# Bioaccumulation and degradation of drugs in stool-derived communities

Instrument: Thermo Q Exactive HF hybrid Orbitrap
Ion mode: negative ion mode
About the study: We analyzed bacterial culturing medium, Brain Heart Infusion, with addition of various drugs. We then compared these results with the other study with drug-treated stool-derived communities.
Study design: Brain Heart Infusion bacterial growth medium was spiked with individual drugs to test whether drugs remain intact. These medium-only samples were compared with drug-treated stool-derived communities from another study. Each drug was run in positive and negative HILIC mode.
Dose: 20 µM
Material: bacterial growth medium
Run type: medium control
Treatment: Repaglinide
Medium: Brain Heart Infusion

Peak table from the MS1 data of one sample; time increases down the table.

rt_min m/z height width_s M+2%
0.62 202.964 5.1e5 3 -
0.62 180.981 4.1e5 10 -
0.62 303.156 3.7e5 8 -
0.62 171.027 3.5e5 3 -
0.62 206.997 3.3e5 5 -
0.62 185.962 2.4e5 2 -
0.62 283.166 2.3e5 8 -
0.62 128.071 2.2e5 7 -
0.62 212.038 2.1e5 5 -
0.62 286.091 2.1e5 4 -
0.62 216.124 1.8e5 12 -
0.62 371.144 1.7e5 9 -
0.62 224.056 1.7e5 6 -
0.62 295.130 1.7e5 6 -
0.62 187.061 1.6e5 6 -
0.62 111.957 1.4e5 7 -
0.62 303.138 1.4e5 4 -
0.63 240.086 2.2e5 5 -
0.63 208.856 1.7e5 9 -
0.64 139.051 8.2e5 4 -
0.64 125.024 4.1e5 5 -
0.64 293.097 1.8e5 6 -
0.64 144.045 7.2e5 6 -
0.64 318.028 1.4e5 5 -
0.64 236.831 1.3e5 7 -
0.65 235.093 3.5e5 3 -
0.65 141.867 3.1e5 7 -
0.65 257.076 2.4e5 3 -
0.65 445.194 2.0e5 3 -
0.66 334.162 4.7e5 5 -
0.66 411.131 3.4e5 6 -
0.66 178.965 2.8e5 3 -
0.66 352.009 2.8e5 3 -
0.66 394.141 2.0e5 7 -
0.66 185.865 2.0e5 8 -
0.66 139.039 2.0e5 6 -
0.66 143.864 1.8e5 8 -
0.66 404.105 1.8e5 8 -
0.66 320.146 1.3e6 4 -
0.66 349.137 2.4e5 4 -
0.66 514.256 2.0e5 8 -
0.66 129.975 1.7e5 6 -
0.66 266.052 1.4e5 5 -
0.67 191.855 3.0e5 8 -
0.67 163.928 2.1e5 5 -
0.67 265.846 1.8e5 5 -
0.67 334.126 1.7e5 5 -
0.68 131.034 1.1e6 3 -
0.68 145.050 9.7e5 3 -
0.68 366.152 3.9e5 7 -
0.68 170.884 3.4e5 5 -
0.68 322.105 1.7e5 4 -
0.68 249.922 1.7e5 5 -
0.68 308.966 1.5e5 5 -
0.68 195.935 5.8e5 5 -
0.68 224.909 5.8e5 5 -
0.68 264.088 5.2e5 5 -
0.68 306.131 4.2e5 7 -
0.68 263.850 3.9e5 5 -
0.68 186.897 3.8e5 5 -
0.68 112.963 2.6e5 8 -
0.68 204.070 2.4e5 8 -
0.68 316.102 1.5e5 8 -
0.69 248.922 1.2e6 6 -
0.69 168.886 1.2e6 5 -
0.69 239.904 1.1e6 5 -
0.69 114.055 9.8e5 8 -
0.69 290.869 7.9e5 4 -
0.69 375.189 6.9e5 6 -
0.69 212.884 6.3e5 6 -
0.69 320.110 4.3e5 6 -
0.69 103.919 2.8e5 5 -
0.69 255.822 2.8e5 8 -
0.69 292.896 2.7e5 4 -
0.69 195.953 2.7e5 5 -
0.69 213.916 2.6e5 5 -
0.69 121.076 2.4e5 3 -
0.69 184.007 2.3e5 10 -
0.69 141.055 2.3e5 3 -
0.69 240.902 2.3e5 4 -
0.69 231.943 1.9e5 5 -
0.69 140.071 1.6e5 12 -
0.69 60.475 1.5e5 5 -
0.69 364.173 1.5e5 4 -
0.69 222.830 1.5e5 5 -
0.69 431.215 1.5e5 5 -
0.69 140.017 1.5e5 4 -
0.70 124.040 1.2e6 5 -
0.70 207.918 5.5e5 6 -
0.70 122.893 3.9e5 5 -
0.70 162.939 3.2e5 5 -
0.70 349.116 2.8e5 4 -
0.70 351.918 1.9e5 3 -
0.70 590.247 1.7e5 5 -
0.70 60.474 1.6e5 5 -
0.71 149.027 9.7e5 6 -
0.71 337.993 4.2e5 5 -
0.71 232.028 3.3e5 6 -
0.71 272.093 3.1e5 10 -
0.71 257.819 2.9e5 7 -
0.71 245.895 2.7e5 5 -
0.71 388.136 2.4e5 5 -
0.71 243.060 1.8e5 5 -
0.71 227.140 1.7e5 10 -
0.71 149.912 1.6e5 4 -
0.71 306.094 1.5e5 4 -
0.71 272.076 1.5e5 5 -
0.71 368.146 1.5e5 5 -
0.71 239.067 1.1e6 3 -
0.71 265.104 7.7e5 5 -
0.71 221.077 3.1e5 5 -
0.72 153.019 2.9e5 5 -
0.72 269.078 2.7e5 5 -
0.72 325.141 2.3e5 11 -
0.72 376.192 1.6e5 5 -
0.72 253.046 1.4e5 4 -
0.73 190.050 6.8e5 5 -
0.73 168.041 4.6e5 3 -
0.73 320.074 3.6e5 4 -
0.73 278.068 3.3e5 7 -
0.73 405.199 2.5e5 5 -
0.73 126.055 2.4e5 5 -
0.73 171.946 2.1e5 3 -
0.73 172.007 2.0e5 10 -
0.73 290.009 1.8e5 4 -
0.73 255.062 1.7e5 4 -
0.73 102.055 1.7e5 3 -
0.73 417.199 1.4e5 5 -
0.73 362.157 1.4e5 7 -
0.73 187.042 1.2e6 2 -
0.73 188.949 1.1e6 3 -
0.73 128.017 7.4e5 5 -
0.73 157.011 4.5e5 3 -
0.73 186.045 2.6e5 2 -
0.73 352.118 2.1e5 7 -
0.73 280.130 1.9e5 5 -
0.73 197.808 1.9e5 7 -
0.73 63.992 1.7e5 6 -
0.73 299.088 1.4e5 5 -
0.74 104.043 3.6e5 4 -
0.74 292.115 2.9e5 3 -
0.74 179.001 2.2e5 4 -
0.74 144.959 2.1e5 3 -
0.74 256.065 1.8e5 8 -
0.74 322.883 1.5e5 2 -
0.74 99.008 1.3e5 10 -
0.75 218.013 9.2e5 3 -
0.75 125.035 5.1e5 5 -
0.75 116.071 4.9e5 10 -
0.75 216.056 4.8e5 3 -
0.75 209.066 4.1e5 3 -
0.75 286.120 2.4e5 7 -
0.75 195.086 2.3e5 4 -
0.75 277.184 2.2e5 8 -
0.75 112.040 2.2e5 4 -
0.75 111.008 1.8e5 7 -
0.75 254.013 1.7e5 4 -
0.75 278.125 1.6e5 2 -
0.75 119.034 1.2e6 4 -
0.75 527.252 4.6e5 3 -
0.75 175.097 4.1e5 3 -
0.75 184.097 3.7e5 3 -
0.75 268.060 3.0e5 3 -
0.75 246.078 2.5e5 7 -
0.75 190.017 2.0e5 9 -
0.75 291.200 1.9e5 10 -
0.75 249.098 1.8e5 3 -
0.75 170.045 1.7e5 9 -
0.76 250.072 7.2e5 5 -
0.76 71.013 4.8e5 5 -
0.76 155.011 3.7e5 4 -
0.76 342.172 2.4e5 3 -
0.76 332.125 2.3e5 6 -
0.77 246.067 5.3e5 3 -
0.77 303.125 2.8e5 3 -
0.77 145.031 1.7e5 3 -
0.78 245.093 5.0e5 4 -
0.78 290.034 4.1e5 5 -
0.78 147.026 2.9e5 4 -
0.78 152.035 2.8e5 7 -
0.78 289.141 2.6e5 4 -
0.78 183.066 2.2e5 5 -
0.78 297.146 1.8e5 6 -
0.78 91.054 1.8e5 6 -
0.78 214.108 1.4e5 4 -
0.78 371.183 1.4e5 4 -
0.78 315.156 1.4e5 5 -
0.78 157.008 1.4e5 4 -
0.78 209.093 1.3e5 13 -
0.78 137.035 1.3e5 11 -
0.78 250.108 9.1e5 4 -
0.78 216.930 4.3e5 3 -
0.78 303.083 2.5e5 7 -
0.78 386.198 2.2e5 3 -
0.78 129.030 1.9e5 2 -
0.78 134.865 1.6e5 10 -
0.78 434.198 1.5e5 2 -
0.78 385.188 1.4e5 5 -
0.79 193.069 1.1e6 5 -
0.79 87.044 8.9e5 3 -
0.79 411.103 3.6e5 3 -
0.79 358.167 3.4e5 4 -
0.79 173.056 3.0e5 2 -
0.79 343.924 2.3e5 5 -
0.79 230.960 2.1e5 2 -
0.79 207.069 1.9e5 3 -
0.79 317.151 1.4e5 3 -
0.79 164.836 1.3e5 3 -
0.80 253.002 1.3e6 3 -
0.80 317.125 3.0e5 3 -
0.80 195.077 2.6e5 3 -
0.80 348.169 2.3e5 3 -
0.80 293.055 2.2e5 6 -
0.80 345.135 1.6e5 5 -
0.80 213.124 1.6e5 5 -
0.80 175.061 7.6e5 5 -
0.80 255.135 6.4e5 4 -
0.80 153.041 5.8e5 4 -
0.80 208.061 3.9e5 5 -
0.80 138.055 3.6e5 12 -
0.80 496.282 3.4e5 3 -
0.80 237.041 3.2e5 4 -
0.80 441.168 2.6e5 4 -
0.80 154.050 2.3e5 4 -
0.80 140.095 2.3e5 5 -
0.80 214.072 1.9e5 4 -
0.80 308.955 1.6e5 6 -
0.80 188.002 1.4e5 4 -
0.81 309.101 1.1e6 4 -
0.81 376.156 9.4e5 3 -
0.81 219.059 6.8e5 5 35
0.81 251.070 6.7e5 6 -
0.81 232.119 6.5e5 3 -
0.81 201.088 5.6e5 5 -
0.81 184.079 3.9e5 4 -
0.81 362.141 3.7e5 4 -
0.81 248.060 3.2e5 5 -
0.81 257.078 3.0e5 5 -
0.81 467.097 2.8e5 3 -
0.81 420.182 2.8e5 2 -
0.81 182.387 2.6e5 4 -
0.81 169.017 2.6e5 3 -
0.81 233.012 2.4e5 5 -
0.81 229.083 2.3e5 4 -
0.81 375.147 2.1e5 3 -
0.81 394.198 2.0e5 3 -
0.81 133.013 1.9e5 9 -
0.81 285.182 1.7e5 5 -
0.81 311.125 1.6e5 7 -
0.81 179.038 1.5e5 6 -
0.81 245.049 1.4e5 5 -
0.82 480.172 1.0e6 4 -
0.82 301.141 1.0e6 5 -
0.82 389.154 8.1e5 4 -
0.82 243.135 6.6e5 7 -
0.82 295.109 5.4e5 3 -
0.82 324.010 4.0e5 5 -
0.82 82.953 3.7e5 6 -
0.82 509.209 3.4e5 3 -
0.82 197.056 3.4e5 2 -
0.82 266.115 3.2e5 3 -
0.82 366.166 3.1e5 3 -
0.82 297.075 2.8e5 5 -
0.82 157.050 2.8e5 3 -
0.82 128.959 2.2e5 8 -
0.82 157.014 2.2e5 4 -
0.82 491.251 2.0e5 6 -
0.82 187.061 2.0e5 4 -
0.82 184.039 2.0e5 3 -
0.82 239.997 1.9e5 7 -
0.82 228.087 1.7e5 10 -
0.82 279.112 1.7e5 6 -
0.82 427.225 1.6e5 5 -
0.82 241.041 1.6e5 5 -
0.82 154.087 1.4e5 6 -
0.82 216.087 1.3e6 8 -
0.82 329.013 6.5e5 5 -
0.82 156.030 3.9e5 3 -
0.82 256.950 2.7e5 3 -
0.82 413.209 2.6e5 4 -
0.82 410.210 2.5e5 5 -
0.82 232.028 2.5e5 3 -
0.82 370.016 2.4e5 5 -
0.82 80.964 2.3e5 5 -
0.82 240.088 2.2e5 4 -
0.82 269.151 2.1e5 7 -
0.82 179.034 2.0e5 5 -
0.82 196.097 2.0e5 5 -
0.82 446.292 1.5e5 3 -
0.82 345.921 1.5e5 5 -
0.83 151.006 9.5e5 5 -
0.83 374.144 7.0e5 5 -
0.83 331.156 6.5e5 3 -
0.83 112.016 5.5e5 4 -
0.83 424.225 4.2e5 3 -
0.83 283.007 3.5e5 5 -
0.83 260.078 1.8e5 3 -
0.83 289.121 1.8e5 5 -
0.83 72.774 1.7e5 4 -
0.83 154.998 1.5e5 5 -
0.83 72.775 1.5e5 4 -
0.83 354.082 1.5e5 5 -
0.83 232.081 1.4e5 8 -
0.83 94.029 1.4e5 3 -
0.83 222.937 1.4e5 5 -
0.83 273.146 1.3e5 10 -
0.84 328.157 3.7e5 4 -
0.84 173.062 3.7e5 5 -
0.84 189.096 1.9e5 5 -
0.84 218.997 1.7e5 7 -
0.84 192.023 1.7e5 12 -
0.84 168.066 3.0e5 7 -
0.84 102.019 2.2e5 6 -
0.84 188.073 1.8e5 4 -
0.84 538.293 1.5e5 2 -
0.85 342.204 1.2e6 7 -
0.85 425.173 9.7e5 3 -
0.85 254.067 6.2e5 3 -
0.85 194.045 5.3e5 5 -
0.85 200.056 4.2e5 3 -
0.85 227.089 3.5e5 5 -
0.85 246.991 3.1e5 3 -
0.85 456.195 2.4e5 3 -
0.85 447.192 2.3e5 3 -
0.85 290.107 2.0e5 10 -
0.85 316.119 2.0e5 4 -
0.85 412.082 1.9e5 3 -
0.85 444.156 1.6e5 2 -
0.85 217.065 1.5e5 5 -
0.85 173.926 1.5e5 4 -
0.85 359.078 1.5e5 5 -
0.85 237.979 1.4e5 3 -
0.86 325.119 1.2e6 7 -
0.86 229.119 1.2e6 10 -
0.86 332.059 9.7e5 5 -
0.86 231.077 7.9e5 8 -
0.86 194.996 6.6e5 7 -
0.86 296.082 4.0e5 5 -
0.86 215.067 3.1e5 4 -
0.86 303.099 3.0e5 5 -
0.86 143.045 2.5e5 6 -
0.86 432.145 2.3e5 3 -
0.86 467.081 2.2e5 3 -
0.86 247.109 2.0e5 4 -
0.86 149.024 2.0e5 7 -
0.86 487.144 1.8e5 2 -
0.86 304.048 1.8e5 6 -
0.86 397.119 1.6e5 3 -
0.86 361.096 1.4e5 5 -
0.86 134.046 8.0e5 6 -
0.86 262.096 4.5e5 4 -
0.86 334.056 3.4e5 5 -
0.86 304.079 2.7e5 6 -
0.86 148.043 2.1e5 9 -
0.86 199.072 2.0e5 10 -
0.86 234.061 1.5e5 4 -
0.87 272.125 8.0e5 6 -
0.87 389.052 4.7e5 7 -
0.87 75.008 3.2e5 6 -
0.87 237.088 2.1e5 3 -
0.87 89.004 1.8e5 5 -
0.88 538.210 6.8e5 4 -
0.88 425.209 5.8e5 8 -
0.88 257.067 4.6e5 9 -
0.88 601.159 2.4e5 4 -
0.88 105.016 1.8e5 3 -
0.88 343.112 1.5e5 3 -
0.88 432.181 1.4e5 5 -
0.89 135.010 2.6e5 8 -
0.89 308.081 2.0e5 6 -
0.89 241.083 1.4e6 6 24
0.89 272.104 1.0e6 6 -
0.89 241.184 4.4e5 6 -
0.89 355.076 4.2e5 3 -
0.89 79.956 2.1e5 3 -
0.90 318.110 9.9e5 6 -
0.90 169.061 9.5e5 6 -
0.90 567.247 1.8e5 3 -
0.90 342.047 1.5e5 4 -
0.91 253.083 4.7e5 5 -
0.91 288.092 4.4e5 5 -
0.91 242.093 1.6e5 6 -
0.91 287.144 1.5e5 4 -
0.91 277.060 1.2e6 6 -
0.91 114.019 7.0e5 7 -
0.91 127.039 4.4e5 6 -
0.91 129.019 4.3e5 6 -
0.91 279.057 3.6e5 6 -
0.91 204.087 2.9e5 4 -
0.91 261.107 2.0e5 6 -
0.92 468.247 1.0e6 5 -
0.92 143.034 1.0e6 4 -
0.92 483.212 9.2e5 3 -
0.92 341.044 7.9e5 5 -
0.92 514.231 6.6e5 4 -
0.92 277.096 6.5e5 6 -
0.92 182.045 6.1e5 10 -
0.92 142.050 5.1e5 7 -
0.92 182.028 4.3e5 9 -
0.92 357.167 3.6e5 11 -
